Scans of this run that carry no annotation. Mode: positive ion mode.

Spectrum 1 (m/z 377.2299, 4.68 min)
132.929:43 171.112:39 180.116:37 199.116:46 226.082:44 249.182:37 257.156:39 299.146:54 338.262:39 377.234:100

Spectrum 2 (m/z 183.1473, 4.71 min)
85.060:42 123.042:55 123.112:50 137.098:99 139.112:37 139.879:79 141.954:39 156.140:100 157.148:52 159.973:65

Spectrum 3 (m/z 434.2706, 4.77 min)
91.052:42 151.080:35 177.129:42 184.108:35 225.082:36 227.130:100 353.239:41 388.904:38 418.227:38 434.270:39

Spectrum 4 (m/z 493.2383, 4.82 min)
135.120:30 155.099:36 231.126:36 249.113:48 250.122:30 263.204:29 283.155:28 363.135:34 482.277:29 493.240:100

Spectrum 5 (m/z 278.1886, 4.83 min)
123.112:80 147.119:67 172.115:100 208.860:83 217.207:70 223.080:73 226.056:62 233.134:74 239.094:72 251.119:78

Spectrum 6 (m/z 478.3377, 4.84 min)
97.105:17 114.056:16 204.089:30 221.118:16 263.090:16 288.123:17 419.477:17 442.313:20 460.323:30 478.334:100

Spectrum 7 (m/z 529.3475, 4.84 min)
126.926:25 165.124:25 253.142:29 270.131:25 292.200:23 338.101:24 351.269:25 524.364:24 527.344:32 529.349:100

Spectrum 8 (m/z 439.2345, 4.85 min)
99.049:57 199.113:44 236.109:44 251.122:41 281.064:41 322.662:40 328.236:41 403.251:48 437.301:71 439.231:100

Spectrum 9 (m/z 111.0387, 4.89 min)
74.974:61 76.060:71 87.002:68 99.012:81 109.034:100 111.043:62

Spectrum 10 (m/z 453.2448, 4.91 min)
111.078:29 139.079:24 140.068:25 193.133:38 203.145:25 230.124:25 317.708:27 349.220:38 451.223:36 453.248:100

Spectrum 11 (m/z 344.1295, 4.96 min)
141.095:20 155.069:29 211.066:15 261.050:17 265.223:18 273.066:36 279.195:16 291.079:28 303.024:17 344.134:100

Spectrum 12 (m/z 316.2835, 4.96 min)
135.071:30 149.062:29 163.148:34 191.094:29 262.256:32 263.084:28 277.135:36 279.221:32 280.259:100 281.266:44

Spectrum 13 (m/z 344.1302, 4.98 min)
112.095:15 155.070:54 200.124:19 214.086:23 222.092:16 236.081:16 251.082:41 273.064:27 322.120:36 344.130:100

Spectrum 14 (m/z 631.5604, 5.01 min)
225.160:27 262.263:23 280.265:29 281.270:26 298.279:33 316.285:100 317.288:35 318.292:37 513.338:23 629.270:27

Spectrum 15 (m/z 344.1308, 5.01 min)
112.118:50 155.073:62 163.078:56 181.059:59 189.113:68 231.196:58 245.138:53 261.147:55 311.197:51 344.126:100

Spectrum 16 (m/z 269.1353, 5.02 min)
95.085:11 217.181:10 224.138:10 233.171:14 245.079:9 250.131:13 251.200:9 253.212:9 267.062:10 269.135:100

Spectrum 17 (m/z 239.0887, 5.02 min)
105.034:10 151.063:22 158.202:10 163.069:17 183.097:8 196.070:12 196.128:17 208.122:17 230.075:13 239.089:100

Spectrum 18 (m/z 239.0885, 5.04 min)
81.069:25 83.085:21 95.085:22 123.121:24 137.128:21 138.847:20 159.060:18 175.090:27 216.110:23 239.090:100

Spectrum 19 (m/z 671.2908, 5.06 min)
83.066:44 129.104:39 305.086:35 354.174:38 375.081:39 442.191:36 497.198:35 593.828:36 627.461:35 671.294:100

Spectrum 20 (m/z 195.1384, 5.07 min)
109.100:100 110.102:50 121.100:54 139.074:50 149.135:92 151.151:54 152.074:56 153.149:69 167.145:62 195.135:96

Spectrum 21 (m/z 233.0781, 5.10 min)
129.056:27 149.139:18 173.079:35 187.138:24 199.133:29 199.161:20 217.107:100 217.145:36 218.107:25 233.075:92

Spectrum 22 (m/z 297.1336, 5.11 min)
81.034:29 129.055:28 133.066:100 134.067:56 151.078:30 181.120:26 253.139:29 258.235:25 263.152:26 295.267:30

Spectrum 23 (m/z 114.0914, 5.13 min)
96.078:8 114.092:100

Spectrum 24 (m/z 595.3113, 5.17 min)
163.113:25 259.011:27 322.209:25 425.882:29 478.125:25 501.254:29 523.159:27 593.326:55 593.401:26 595.315:100

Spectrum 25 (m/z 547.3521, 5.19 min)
107.086:43 153.088:46 359.246:55 369.232:100 383.194:41 387.236:67 415.230:49 519.500:41 526.990:66 529.388:55

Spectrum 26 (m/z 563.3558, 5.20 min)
171.102:31 245.138:40 249.151:36 387.239:100 387.760:31 446.255:43 529.335:61 547.352:67 561.342:40 563.352:51

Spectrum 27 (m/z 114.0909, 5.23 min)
97.997:6 114.092:100

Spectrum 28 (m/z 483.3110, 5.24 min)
145.102:49 191.138:42 241.158:41 251.210:41 317.183:41 418.217:41 422.210:43 465.216:41 481.244:45 483.307:100

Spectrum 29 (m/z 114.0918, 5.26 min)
102.511:16 114.091:100

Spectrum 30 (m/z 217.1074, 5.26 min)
133.930:25 147.116:22 155.074:32 173.080:51 185.115:26 199.096:54 217.104:100

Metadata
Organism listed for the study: Homo sapiens
Mass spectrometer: maXis
Preparation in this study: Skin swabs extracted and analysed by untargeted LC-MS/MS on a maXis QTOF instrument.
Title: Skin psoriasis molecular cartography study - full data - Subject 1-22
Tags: Skin, Psoriasis
